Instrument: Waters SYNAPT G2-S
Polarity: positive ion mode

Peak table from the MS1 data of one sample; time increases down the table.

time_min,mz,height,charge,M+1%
19.45,381.8243,1.8e2,-,-
19.45,432.7724,1.7e2,-,-
19.45,478.7431,1.6e2,-,-
19.45,528.7877,1.5e2,-,-
19.45,613.1481,1.2e2,-,-
19.49,367.8366,5.4e2,-,-
19.49,428.0352,4.7e2,-,-
19.49,267.8740,4.0e2,-,-
19.49,309.8589,3.8e2,-,-
19.49,387.8408,3.0e2,-,-
19.49,391.8153,2.8e2,-,-
19.49,467.7942,2.6e2,-,-
19.49,304.8917,2.5e2,-,-
19.49,438.8251,2.2e2,-,-
19.49,305.8677,2.0e2,-,-
19.49,470.8052,1.9e2,-,-
19.55,335.8569,4.9e2,-,-
19.55,313.8815,4.1e2,-,-
19.55,539.7439,2.7e2,-,-
19.55,380.8278,2.7e2,-,-
19.55,281.0986,2.0e2,-,-
19.55,427.7657,2.0e2,-,-
19.55,479.7523,1.9e2,-,-
19.59,430.9130,4.0e2,-,-
19.59,529.7528,1.8e2,-,-
19.59,507.7751,1.5e2,-,-
19.59,495.7777,1.5e2,-,-
19.65,401.8081,5.2e2,-,-
19.65,195.9093,3.6e2,-,-
19.65,340.8425,3.3e2,-,-
19.65,191.9434,2.9e2,-,-
19.65,331.8487,2.5e2,-,-
19.65,278.8347,1.5e2,-,-
19.70,288.9211,1.6e3,-,-
19.70,311.8331,4.4e2,-,-
19.70,391.8192,3.9e2,-,-
19.70,429.2430,3.8e2,-,-
19.70,424.7919,2.8e2,-,-
19.70,332.8481,2.7e2,-,-
19.70,389.7776,1.6e2,-,-
